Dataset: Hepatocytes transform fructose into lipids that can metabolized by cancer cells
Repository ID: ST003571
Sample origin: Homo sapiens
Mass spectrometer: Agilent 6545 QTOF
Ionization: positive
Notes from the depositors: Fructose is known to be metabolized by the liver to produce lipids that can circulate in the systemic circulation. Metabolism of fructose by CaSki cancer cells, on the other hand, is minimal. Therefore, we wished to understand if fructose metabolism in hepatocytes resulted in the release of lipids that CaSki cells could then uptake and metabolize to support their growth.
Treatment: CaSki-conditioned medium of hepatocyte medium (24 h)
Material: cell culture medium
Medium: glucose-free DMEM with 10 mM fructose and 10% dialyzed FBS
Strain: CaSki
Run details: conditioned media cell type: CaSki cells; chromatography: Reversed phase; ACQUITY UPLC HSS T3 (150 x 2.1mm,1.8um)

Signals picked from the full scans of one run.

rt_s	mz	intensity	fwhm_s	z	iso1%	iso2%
1261	284.3	3.2e2	5	-	-	-
1262	744.5	3.8e2	32	-	-	-
1264	723.5	2.9e2	13	-	-	-
1265	440.4	3.4e2	8	-	-	-
1265	743.5	3.3e2	8	-	-	-
1265	304.3	3.1e2	9	-	-	-
1269	284.3	3.7e2	15	-	-	-
1271	820.6	6.1e2	12	-	-	-
1273	216.9	5.3e2	53	-	-	-
1274	243.9	2.4e2	2	-	-	-
1274	220.9	5.0e2	15	-	-	-
1274	766.5	4.1e2	8	-	-	-
1275	748.5	3.3e2	13	-	-	-
1275	788.5	2.3e2	3	-	-	-
1278	698.6	3.7e2	5	-	-	-
1278	369.4	3.6e2	6	-	-	-
1278	766.7	3.2e2	3	-	-	-
1279	936.6	3.3e2	8	-	-	-
1280	768.7	4.4e2	6	-	-	-
1281	704.6	5.9e2	7	-	-	-
1285	642.6	2.7e2	3	-	-	-
1286	849.5	2.9e2	3	-	-	-
1290	820.6	3.4e2	2	-	-	-
1290	304.3	3.3e2	11	-	-	-
1292	663.5	3.5e2	13	-	-	-
1293	672.4	2.5e2	3	-	-	-
1296	892.5	4.1e2	30	-	-	-
1296	304.3	3.3e2	8	-	-	-
1298	672.5	3.8e2	4	-	-	-
1303	220.9	3.8e2	9	-	-	-
1304	440.4	3.5e2	8	-	-	-
1306	936.6	3.2e2	23	-	-	-
1307	700.4	3.1e2	2	-	-	-
1307	792.6	2.8e2	7	-	-	-
1311	304.3	3.6e2	9	-	-	-
1311	783.6	5.0e2	8	-	-	-
1316	748.5	3.9e2	70	-	-	-
1316	284.3	3.2e2	10	-	-	-
1316	663.5	3.2e2	3	-	-	-
1320	383.3	4.6e2	10	-	-	-
